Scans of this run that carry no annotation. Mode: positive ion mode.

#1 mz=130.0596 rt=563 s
113.0253(22.8)
118.9705(24.4)
130.0610(100.0)

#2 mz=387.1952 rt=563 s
85.1007(7.7)
149.0194(7.9)
151.0468(9.0)
221.0490(6.3)
223.0682(5.8)
274.0311(5.8)
283.1606(6.3)
287.0757(6.3)
287.8683(9.0)
296.3267(6.6)
342.2145(10.1)
346.0598(8.5)
379.0449(8.5)
385.0790(8.5)
385.1660(5.8)
385.2609(48.2)
385.3529(9.3)
387.1956(100.0)

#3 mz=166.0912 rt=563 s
84.0446(16.9)
124.0873(100.0)
125.0898(11.1)
126.0253(4.5)
148.0886(8.7)
151.0740(4.3)

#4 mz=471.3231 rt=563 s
189.0132(6.3)
203.0332(5.8)
221.1421(5.6)
242.2850(7.8)
272.0407(5.1)
289.1778(7.8)
315.1656(5.4)
403.2106(5.8)
404.9697(5.1)
414.1900(8.1)
425.1607(5.8)
429.4050(8.1)
464.4332(5.4)
468.5407(26.9)
469.1736(5.1)
469.2693(5.8)
469.3909(13.9)
471.3290(100.0)

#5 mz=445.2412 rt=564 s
89.0584(3.1)
132.1078(5.1)
138.0932(3.6)
165.1123(3.1)
174.9909(3.8)
192.8755(5.6)
209.0745(4.1)
231.1140(4.0)
259.0205(3.0)
275.2668(3.7)
389.1604(5.9)
399.2462(7.4)
425.1881(2.9)
443.2100(9.0)
443.2630(9.3)
443.2929(4.8)
443.3394(16.7)
445.2400(100.0)

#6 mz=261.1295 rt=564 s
90.9765(4.7)
210.8835(5.2)
213.8887(4.7)
233.8726(4.7)
261.1311(100.0)

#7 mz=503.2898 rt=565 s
101.0670(8.1)
138.9071(8.8)
175.1109(7.5)
199.1684(8.5)
211.2414(11.2)
233.1771(10.2)
244.2205(8.1)
252.2370(7.5)
256.2997(7.8)
337.1012(8.1)
337.2340(9.2)
370.2430(9.8)
425.1358(6.4)
427.3508(6.8)
500.5204(6.8)
501.3288(25.8)
501.3804(31.2)
503.2823(100.0)

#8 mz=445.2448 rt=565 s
87.0460(4.6)
110.0310(4.1)
115.0826(5.5)
123.0449(4.6)
203.1279(4.8)
233.1694(3.8)
345.2065(3.9)
354.2340(6.2)
357.1892(5.5)
377.2373(6.3)
388.2053(6.2)
390.1688(5.8)
399.2415(5.5)
402.3412(3.9)
429.0914(3.9)
442.3373(4.1)
443.3184(24.7)
445.2389(100.0)

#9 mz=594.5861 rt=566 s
87.0459(11.0)
108.0830(11.8)
117.0898(22.3)
186.1277(15.2)
233.1727(10.7)
236.2405(17.2)
264.2709(36.9)
282.2845(13.5)
292.2974(19.7)
309.3302(11.4)
310.3109(100.0)
311.3096(12.0)
320.3285(12.5)
321.3417(12.4)
327.3452(10.9)
576.5714(69.3)
577.5791(42.7)
591.4282(12.2)

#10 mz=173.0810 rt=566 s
130.0614(100.0)
131.0580(7.6)
173.0772(25.0)

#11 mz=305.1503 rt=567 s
91.0522(81.8)
113.0612(81.8)
208.2038(66.7)
210.0983(60.6)
211.0948(90.9)
212.2372(87.9)
235.8921(57.6)
246.9980(54.5)
249.0197(78.8)
263.1226(97.0)
269.1448(63.6)
273.1548(100.0)
303.0896(48.5)
303.1582(100.0)
303.2054(75.8)
303.3191(69.7)

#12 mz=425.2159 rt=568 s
90.9771(1.9)
117.0917(1.9)
123.0862(2.5)
142.9971(2.0)
155.0730(1.9)
173.0251(2.2)
189.1733(1.9)
190.9039(2.4)
195.1257(3.8)
358.1718(2.0)
365.1973(5.2)
365.2413(2.7)
369.3629(2.7)
377.1565(1.9)
395.2391(2.0)
422.2370(2.8)
423.3490(3.1)
425.2139(100.0)

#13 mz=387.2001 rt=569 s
128.1053(5.7)
133.0721(5.7)
173.1261(7.3)
228.2368(4.5)
251.9728(4.3)
284.1441(5.3)
287.1186(4.7)
329.1453(4.5)
340.3380(3.3)
341.1884(11.0)
342.7798(3.3)
343.7733(6.5)
385.0636(6.1)
385.1451(5.3)
385.2134(5.5)
385.2544(28.4)
385.2935(10.6)
387.1974(100.0)

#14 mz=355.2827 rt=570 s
95.0818(4.5)
113.0876(4.9)
161.9818(3.6)
209.1917(5.3)
267.1265(3.4)
276.9930(4.3)
284.2970(4.7)
286.9561(4.3)
339.2271(3.4)
353.1886(4.1)
353.2261(4.7)
355.2815(100.0)

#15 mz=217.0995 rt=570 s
133.9275(100.0)
135.9331(97.6)
153.9386(40.5)
176.9545(57.1)
181.1278(71.4)
198.0766(54.8)

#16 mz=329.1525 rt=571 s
105.0328(6.9)
135.9740(11.9)
139.1389(7.5)
149.0580(15.2)
183.0532(7.8)
209.1027(6.0)
212.8790(10.4)
219.0006(7.5)
234.8983(9.3)
236.8529(5.7)
262.8978(6.0)
265.8882(6.6)
267.1497(6.3)
281.1403(7.5)
289.1556(7.8)
307.2353(10.4)
327.1980(6.3)
329.1562(100.0)

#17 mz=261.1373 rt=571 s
116.9728(81.5)
166.9861(100.0)
201.1155(88.9)
215.8862(74.0)
227.8794(88.9)
238.8873(81.5)

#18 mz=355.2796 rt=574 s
81.0706(6.3)
123.1156(4.7)
188.0861(5.8)
207.1408(6.0)
230.1465(13.4)
239.0845(4.7)
277.1953(5.2)
287.0057(5.0)
333.0169(5.8)
337.1039(5.2)
353.1815(5.5)
353.2846(4.4)
355.2816(100.0)

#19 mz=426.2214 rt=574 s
87.0424(12.0)
122.0316(35.6)
134.1012(11.6)
179.1067(10.2)
213.1625(9.8)
237.1097(10.7)
277.2993(10.2)
361.8152(10.7)
365.1358(10.7)
365.1884(20.0)
379.3053(14.7)
380.3034(10.7)
381.3138(12.0)
398.9146(14.7)
402.2271(11.6)
423.3870(10.2)
424.3323(11.6)
426.2170(100.0)

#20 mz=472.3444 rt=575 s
133.1003(57.8)
146.9141(48.9)
161.0232(53.3)
176.9908(75.5)
179.0951(66.6)
187.1265(71.1)
243.0925(48.9)
245.1436(55.5)
293.1787(60.0)
332.0732(66.6)
385.3680(53.3)
433.3283(51.1)
437.2834(48.9)
469.3373(62.2)
469.3801(57.8)
469.7843(73.3)
470.3625(53.3)
470.3943(100.0)

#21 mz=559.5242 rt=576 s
81.0335(4.5)
87.0433(4.1)
101.0640(3.0)
107.0852(3.3)
281.2921(5.9)
283.2774(4.3)
337.1050(6.3)
339.1009(3.4)
440.8605(4.3)
515.3060(4.5)
535.9111(3.0)
556.3666(4.4)
556.3958(7.0)
556.8922(5.4)
557.2712(4.5)
557.3911(5.7)
557.4781(9.2)
559.5177(100.0)

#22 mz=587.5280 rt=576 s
117.0850(62.0)
133.0882(58.0)
186.1229(54.0)
222.1147(60.0)
242.2843(58.0)
247.8375(100.0)
302.2351(54.0)
316.9760(54.0)
337.1034(66.0)
351.1564(54.0)
353.9211(72.0)
379.2802(60.0)
428.1607(68.0)
471.1285(56.0)
502.2409(62.0)
543.4735(66.0)
584.0433(82.0)
585.4638(64.0)

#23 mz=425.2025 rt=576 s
115.0384(25.8)
124.1233(44.3)
125.0729(25.8)
175.1377(32.0)
180.9827(26.8)
342.4135(38.2)
351.1999(27.8)
359.8300(29.9)
365.1315(100.0)
365.1836(77.3)
366.2079(26.8)
385.1466(29.9)
391.2581(35.1)
408.3818(34.0)
422.3390(28.9)
423.2427(39.2)
423.2746(41.3)
423.3596(28.9)

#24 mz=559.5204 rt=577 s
87.0408(4.8)
117.0903(4.3)
204.1405(3.4)
287.1500(3.7)
310.3094(3.6)
312.2622(4.2)
370.2319(3.8)
419.9963(4.1)
513.4116(4.3)
515.3204(7.9)
530.6849(4.0)
547.3303(5.0)
556.3622(6.2)
556.4090(7.0)
557.3760(6.5)
557.4326(8.0)
557.4850(4.3)
559.5176(100.0)

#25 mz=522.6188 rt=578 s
80.9451(49.3)
87.0426(44.8)
155.0739(56.7)
190.0568(46.3)
193.0964(43.3)
221.0671(47.8)
265.1691(47.8)
270.3083(74.7)
282.2795(40.3)
331.0800(41.8)
356.8755(46.3)
357.2171(55.2)
360.0736(43.3)
462.1857(55.2)
484.9506(61.2)
507.5042(40.3)
520.5472(100.0)
520.5918(77.6)

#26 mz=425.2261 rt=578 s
107.0856(23.9)
137.1308(44.2)
146.9822(24.8)
151.1107(29.2)
173.0900(24.8)
174.9899(31.0)
184.9783(24.8)
185.1369(26.5)
309.1301(40.7)
365.1412(100.0)
365.1930(94.7)
365.2356(31.9)
366.1935(27.4)
406.3151(27.4)
406.3720(28.3)
408.3870(25.7)
423.2207(57.5)
423.3667(32.7)

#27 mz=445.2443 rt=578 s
81.0324(13.4)
101.0669(9.0)
107.9662(16.2)
141.1558(9.4)
149.0229(10.8)
205.1322(11.9)
283.1696(9.8)
301.1433(9.0)
309.1609(8.3)
337.1049(9.0)
389.1868(12.6)
390.1733(10.8)
400.2303(12.6)
426.2250(10.1)
443.2642(18.1)
443.3040(22.4)
443.3369(100.0)
443.4070(8.7)

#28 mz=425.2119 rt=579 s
89.0586(2.1)
90.9772(3.7)
140.1066(2.2)
158.9195(2.4)
194.0283(2.2)
281.1308(3.9)
337.9442(2.4)
365.1320(2.8)
365.1994(10.8)
369.1532(3.5)
371.1541(2.7)
384.9692(2.4)
385.2229(3.9)
423.1818(3.7)
423.2150(2.6)
423.2469(2.6)
423.2838(3.2)
425.2158(100.0)

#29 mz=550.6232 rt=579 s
99.0773(2.2)
135.9670(2.6)
135.9938(2.5)
175.9439(2.1)
197.0276(2.7)
244.1586(3.2)
255.1443(2.1)
264.2695(2.1)
298.3493(11.5)
299.0762(4.5)
337.1027(4.5)
464.5424(2.4)
524.4501(2.6)
528.4940(2.6)
529.0056(4.4)
536.9838(2.4)
548.3758(5.2)
550.6296(100.0)

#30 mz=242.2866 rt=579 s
85.1007(13.9)
90.9750(4.3)
99.1142(4.3)
106.9494(4.0)
123.0820(2.7)
201.9740(4.5)
242.2858(100.0)

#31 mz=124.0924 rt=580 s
83.0596(44.1)
84.0432(54.2)
116.9703(100.0)

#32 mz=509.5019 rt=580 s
89.0578(8.8)
99.1143(7.9)
117.9609(9.3)
177.1011(7.9)
253.2581(21.8)
254.2505(95.2)
255.2532(13.0)
282.2815(54.5)
283.2904(14.1)
286.1211(9.6)
299.3001(22.3)
310.3128(12.4)
327.3020(8.5)
382.2240(9.0)
506.5312(9.9)
507.3307(10.2)
507.7756(8.8)
509.5091(100.0)

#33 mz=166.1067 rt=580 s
80.9484(4.8)
83.0606(4.8)
84.0426(4.2)
85.0478(4.4)
124.0554(7.3)
124.0869(100.0)
125.0709(10.9)
138.0777(4.2)
146.9537(4.4)
148.0845(7.5)
149.0907(5.7)

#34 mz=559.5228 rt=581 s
117.0916(2.8)
125.0928(3.0)
137.0683(2.7)
233.2323(3.2)
253.1405(2.9)
293.7043(2.9)
398.9207(3.8)
409.1674(2.8)
429.2967(4.0)
505.3834(3.3)
520.8333(2.9)
533.0419(2.9)
556.4097(3.5)
557.4009(4.4)
557.4417(6.4)
557.4918(6.0)
557.5434(4.2)
559.5188(100.0)

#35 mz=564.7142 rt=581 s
87.0439(9.8)
281.2918(14.1)
282.2797(59.1)
283.2837(10.5)
299.3051(10.6)
309.3315(9.4)
310.3117(100.0)
311.3074(19.2)
327.3380(26.4)
437.2387(6.1)
515.3071(7.8)
561.3277(40.5)
561.4035(14.1)
561.4976(8.0)
562.3196(8.4)
562.4004(7.0)
562.6112(6.4)
564.7222(6.6)

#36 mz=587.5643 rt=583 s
97.1025(62.5)
148.1203(39.1)
175.1322(51.6)
198.1251(43.8)
235.1516(40.6)
268.1837(50.0)
314.3405(48.4)
370.4326(51.6)
395.1989(42.2)
410.3980(57.8)
421.2239(56.3)
447.2793(54.7)
530.3740(40.6)
567.4114(42.2)
584.4709(51.6)
584.5725(46.9)
584.8551(56.3)
585.4790(100.0)

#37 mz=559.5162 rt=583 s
87.0422(3.9)
89.0579(2.2)
99.0829(2.6)
137.0913(2.0)
209.1989(2.2)
242.1608(2.2)
258.8762(2.2)
328.2100(2.3)
377.2522(2.1)
444.6869(2.6)
458.3090(2.1)
476.5237(2.6)
515.3169(5.8)
516.2707(2.2)
556.3778(3.5)
556.5330(2.8)
557.4310(6.7)
559.5170(100.0)

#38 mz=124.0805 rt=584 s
83.0617(55.9)
95.0620(73.5)
97.9544(70.6)
102.9546(61.8)
107.0644(100.0)
115.9609(73.5)

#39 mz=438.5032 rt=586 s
87.0419(3.6)
91.0512(3.6)
91.9819(3.8)
107.0763(3.8)
172.9666(3.9)
230.9302(4.0)
246.0758(2.7)
250.0845(2.9)
299.1270(2.9)
316.1451(4.2)
337.1025(2.7)
373.2531(4.2)
394.7957(3.0)
407.8260(3.1)
422.3779(3.2)
436.2774(3.5)
436.3108(3.5)
438.5076(100.0)

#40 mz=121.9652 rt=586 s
80.9473(22.3)
121.9676(100.0)

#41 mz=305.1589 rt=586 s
91.0555(8.4)
113.0594(4.6)
136.9597(5.1)
191.0614(3.9)
210.1008(3.5)
212.2441(3.3)
217.1324(3.5)
225.1154(5.1)
241.1063(5.7)
254.9083(4.4)
302.2424(3.3)
303.0936(5.5)
303.1497(5.3)
303.2021(4.0)
305.1595(100.0)

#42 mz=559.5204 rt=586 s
87.0443(4.4)
203.1376(3.5)
284.8258(3.7)
293.2148(4.0)
325.3197(4.0)
332.3339(2.7)
338.0854(3.3)
367.2501(2.8)
420.2615(6.6)
443.9140(3.9)
457.2854(4.2)
469.3228(3.1)
515.3157(5.4)
536.9791(2.9)
556.3740(4.9)
556.5082(4.0)
557.4086(6.7)
559.5191(100.0)

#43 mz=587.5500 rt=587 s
85.0992(2.0)
117.0932(2.3)
197.1189(2.0)
221.1365(2.7)
268.1786(2.4)
344.1581(2.5)
439.9876(2.2)
461.2498(2.2)
584.2346(2.1)
584.4050(4.7)
584.4659(2.7)
584.7254(2.7)
584.8350(2.2)
584.8997(4.2)
585.3469(2.1)
585.4617(2.9)
585.5190(3.0)
587.5515(100.0)

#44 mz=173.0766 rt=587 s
130.0602(100.0)
131.0651(23.8)
133.9305(9.9)
173.0772(76.0)

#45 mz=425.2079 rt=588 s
190.9013(46.3)
215.0161(23.2)
233.1870(25.0)
237.0548(53.7)
281.1452(25.0)
282.2826(25.0)
293.1227(23.2)
327.1485(24.1)
365.1319(28.7)
365.1966(100.0)
366.1993(40.7)
371.1509(24.1)
379.2158(25.0)
388.7111(31.5)
405.2851(29.6)
417.9123(23.2)
423.2079(28.7)
423.2486(30.6)

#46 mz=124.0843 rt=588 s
82.0656(1.9)
94.8975(1.5)
115.9638(1.2)
124.0872(100.0)

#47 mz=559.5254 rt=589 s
87.0507(2.3)
100.0869(1.9)
107.9632(2.1)
115.0772(2.0)
117.0571(2.3)
117.0889(2.2)
119.9571(2.1)
203.1293(2.3)
261.1508(2.1)
379.4129(2.8)
394.9998(1.9)
515.3173(3.1)
553.8848(3.1)
556.3776(3.3)
557.3593(3.5)
557.4422(8.8)
557.5005(2.2)
559.5180(100.0)

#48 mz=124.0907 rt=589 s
84.0460(61.9)
98.1371(100.0)
105.0373(42.8)
116.9718(50.0)

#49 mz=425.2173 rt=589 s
85.0976(2.9)
115.9611(2.9)
141.0225(2.6)
152.9995(2.9)
157.0991(4.4)
174.9987(2.9)
281.1359(4.9)
316.0947(2.6)
342.3244(3.4)
365.1971(5.0)
367.1441(3.1)
380.3238(3.4)
381.3737(2.9)
397.2249(3.2)
423.1566(4.6)
423.2325(4.0)
423.3566(4.6)
425.2150(100.0)

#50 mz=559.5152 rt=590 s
211.1530(4.3)
222.1463(2.6)
230.7675(3.7)
296.9511(2.9)
311.3009(2.8)
417.3490(2.5)
499.2518(3.4)
503.8732(2.5)
515.3248(4.1)
515.5184(2.4)
525.2452(2.7)
550.9290(3.4)
556.4438(5.5)
556.5400(4.9)
556.6007(2.6)
557.3254(3.5)
557.4496(10.5)
559.5204(100.0)

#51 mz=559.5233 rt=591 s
77.0595(3.2)
80.9486(3.1)
81.0978(4.2)
87.0451(9.1)
216.9259(3.7)
241.1290(3.9)
337.1001(3.2)
375.0215(3.6)
397.1937(3.4)
457.2894(3.2)
473.1119(3.4)
515.3154(4.2)
515.3653(3.3)
556.3665(5.6)
557.3389(5.1)
557.3718(5.0)
557.4370(4.0)
559.5180(100.0)

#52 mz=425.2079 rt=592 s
87.0426(3.5)
89.0579(3.7)
90.9739(3.2)
105.0331(3.2)
115.0742(5.1)
158.8766(3.4)
163.0902(3.2)
174.9984(3.7)
180.9892(3.9)
261.1634(5.1)
309.1798(3.9)
341.1171(3.5)
341.2068(3.8)
365.1978(17.7)
367.1191(3.5)
423.1640(3.5)
423.2630(3.7)
425.2137(100.0)

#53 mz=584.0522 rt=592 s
115.0766(12.6)
117.0933(11.1)
186.1246(13.7)
195.1157(14.9)
215.1462(20.2)
242.2784(12.6)
274.2273(15.3)
282.2829(12.2)
310.3069(13.0)
310.3334(15.6)
337.1074(21.4)
365.1460(16.4)
470.2931(10.7)
501.4038(13.0)
581.2784(23.3)
581.8924(12.2)
582.2672(11.8)
582.3648(100.0)

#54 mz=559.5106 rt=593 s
87.0452(81.5)
148.9653(34.4)
203.1175(26.1)
217.1478(33.6)
226.9569(28.6)
242.1835(28.6)
249.0070(27.7)
329.1302(26.1)
337.1084(39.5)
400.2353(31.9)
457.2697(43.7)
515.3240(100.0)
556.3644(47.1)
556.4250(33.6)
556.5331(30.3)
556.8917(27.7)
557.3945(47.1)
557.4509(67.2)

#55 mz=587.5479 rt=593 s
101.0987(2.7)
135.1136(2.8)
183.0567(2.5)
201.0632(2.3)
247.8327(2.2)
283.2805(2.2)
297.3123(3.4)
327.1848(2.1)
338.3398(2.1)
550.8441(2.8)
552.6014(2.5)
584.0706(5.1)
584.3958(8.9)
584.4871(2.6)
584.7292(6.6)
585.4684(6.2)
585.7324(4.6)
587.5484(100.0)

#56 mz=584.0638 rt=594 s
82.0257(14.7)
99.0791(17.5)
116.0775(13.5)
117.9589(15.1)
157.1224(26.6)
261.1222(17.1)
310.3082(13.9)
348.2162(13.1)
455.0043(13.9)
538.0745(14.3)
549.3032(15.1)
559.3279(13.1)
581.2908(26.2)
581.4586(17.5)
581.5984(13.5)
582.2725(15.1)
582.3657(100.0)
584.0667(98.8)

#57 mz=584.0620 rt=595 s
77.0615(17.0)
81.0301(45.4)
87.0424(25.8)
188.0292(17.0)
206.1409(17.5)
215.8184(17.0)
233.1864(18.0)
256.1964(19.6)
404.1984(17.0)
467.3047(20.1)
525.2839(17.5)
581.2833(31.4)
581.3990(30.9)
581.4731(46.9)
581.5474(21.1)
582.3683(100.0)
582.4634(29.4)
584.0630(82.5)

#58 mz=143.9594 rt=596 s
100.1151(5.1)
101.0711(4.2)
117.9776(10.8)
121.9657(100.0)
131.9605(14.1)

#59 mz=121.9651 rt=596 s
121.9402(15.4)
121.9658(100.0)
122.0569(26.9)
122.0966(99.0)

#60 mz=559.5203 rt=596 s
87.0420(6.4)
109.9733(2.7)
118.9714(3.1)
195.1075(2.9)
214.1182(3.7)
291.1066(2.7)
337.1003(3.8)
367.1356(2.7)
473.2575(3.1)
515.3237(4.6)
556.3983(3.2)
556.4581(3.0)
556.5155(4.3)
557.3179(4.0)
557.3611(2.8)
557.3987(3.7)
557.4570(6.5)
559.5174(100.0)

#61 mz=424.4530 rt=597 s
200.1996(9.7)
203.0271(9.7)
256.2681(11.8)
259.9446(7.8)
273.2526(7.8)
310.1474(13.1)
318.1669(8.1)
365.2015(18.1)
366.2166(7.8)
371.1448(14.6)
393.0448(14.0)
393.9477(10.3)
401.9827(10.6)
417.2359(15.9)
422.1974(16.2)
422.2317(29.6)
422.3912(10.3)
424.4541(100.0)

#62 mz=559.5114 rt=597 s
81.0718(3.2)
87.0446(7.4)
90.9765(4.8)
161.0198(2.4)
199.2061(3.0)
203.1341(4.4)
218.8366(2.4)
391.2248(2.8)
398.8759(2.3)
469.3202(3.1)
511.0415(3.8)
513.3876(4.3)
515.3257(3.3)
520.9421(2.7)
557.3143(2.9)
557.3604(4.2)
557.4410(7.9)
559.5182(100.0)

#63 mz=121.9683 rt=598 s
80.9278(25.2)
92.0477(16.3)
121.9659(100.0)

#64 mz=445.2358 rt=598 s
80.9465(8.7)
107.9643(6.7)
116.0787(7.6)
117.0923(7.0)
148.9825(5.9)
179.0653(7.0)
206.0926(7.6)
233.1788(8.1)
277.0726(9.0)
315.0943(7.6)
361.0194(9.0)
389.1721(10.1)
398.8961(6.7)
402.6723(7.8)
429.2513(8.4)
443.2674(17.1)
443.3375(59.1)
445.2425(100.0)

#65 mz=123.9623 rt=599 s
123.0569(2.5)
123.0718(4.3)
123.0921(31.8)
123.9629(9.6)
124.0377(8.0)
124.0867(100.0)

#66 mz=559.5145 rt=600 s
131.0757(3.1)
133.0913(2.7)
140.0458(4.4)
199.9970(2.2)
225.2634(2.1)
242.2875(2.6)
321.2405(2.0)
360.1830(2.0)
425.2192(2.5)
458.2743(1.9)
494.8600(2.1)
515.3120(3.9)
523.1049(1.9)
555.3327(2.4)
557.3390(2.0)
557.4071(6.4)
557.4804(4.5)
559.5177(100.0)

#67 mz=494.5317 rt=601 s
87.0412(53.0)
90.9797(92.2)
150.0452(51.0)
158.9651(54.9)
181.0797(51.0)
242.1311(53.0)
256.2696(51.0)
257.2551(53.0)
292.8190(64.7)
319.1939(70.6)
425.2183(96.1)
479.3283(94.1)
479.3956(100.0)
485.8510(62.7)
492.4977(96.1)
492.5555(86.3)
492.7381(64.7)
492.9702(53.0)

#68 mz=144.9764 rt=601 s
121.9661(100.0)
131.9609(18.0)

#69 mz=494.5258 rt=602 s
87.0436(3.2)
90.9750(5.6)
158.9693(10.1)
214.2160(2.4)
221.0533(2.6)
270.2877(5.8)
272.2670(3.5)
309.8127(2.5)
310.8344(2.6)
312.9108(2.6)
319.2155(2.5)
366.1360(2.5)
425.2231(5.5)
427.3316(3.5)
461.3968(2.6)
465.7822(3.4)
492.5596(4.9)
494.5272(100.0)

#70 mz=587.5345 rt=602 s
146.1131(37.6)
169.0877(34.1)
180.0116(35.3)
215.1463(36.5)
293.2135(44.7)
307.3455(38.8)
321.1456(32.9)
349.1503(60.0)
391.2866(37.6)
412.3773(40.0)
447.2661(37.6)
519.2700(35.3)
551.9780(40.0)
556.4161(50.6)
583.8694(34.1)
584.0672(55.3)
584.3708(100.0)
585.4547(64.7)

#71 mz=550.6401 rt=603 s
98.9707(11.9)
115.9543(11.5)
168.9550(11.1)
172.0335(11.1)
270.3199(14.3)
277.1967(15.5)
282.2445(11.9)
298.2803(14.7)
298.3450(100.0)
351.0031(13.1)
392.1131(11.9)
483.2633(13.9)
509.9775(13.5)
512.3926(11.9)
531.2987(12.3)
547.5183(11.9)
548.2175(18.7)
548.5115(11.5)

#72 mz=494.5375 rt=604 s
87.0427(6.9)
148.0608(5.7)
158.9670(4.0)
242.2452(6.6)
252.1243(3.8)
271.2877(3.8)
305.1210(4.4)
326.3340(4.2)
326.8710(4.7)
380.1006(5.6)
381.8176(4.0)
425.2115(5.1)
429.4029(6.4)
451.0700(3.5)
487.8015(4.5)
489.8087(11.9)
492.5449(6.0)
494.5328(100.0)

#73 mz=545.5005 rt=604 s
81.0316(9.4)
81.0686(7.5)
135.1038(6.2)
175.1314(6.2)
206.8785(7.3)
284.7074(7.8)
289.1002(8.6)
350.0817(6.5)
361.1233(8.3)
394.2342(7.5)
440.2769(7.3)
457.3298(8.3)
497.1759(7.0)
524.4226(6.2)
524.5388(6.2)
543.4325(6.5)
543.4570(8.1)
545.5029(100.0)

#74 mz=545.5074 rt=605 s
80.9453(35.3)
90.9789(42.6)
117.0843(72.0)
160.9902(52.9)
175.0308(51.5)
201.0790(39.7)
215.1346(47.1)
248.8673(47.1)
281.2965(35.3)
396.8097(35.3)
460.9949(39.7)
523.0184(42.6)
524.4234(66.2)
542.5331(64.7)
542.9859(35.3)
543.1563(41.2)
543.3308(100.0)
543.3926(45.6)

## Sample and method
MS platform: maXis
Study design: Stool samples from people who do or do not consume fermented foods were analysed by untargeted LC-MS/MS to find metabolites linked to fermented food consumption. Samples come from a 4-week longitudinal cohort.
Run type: blank
Data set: Danone fermentation study
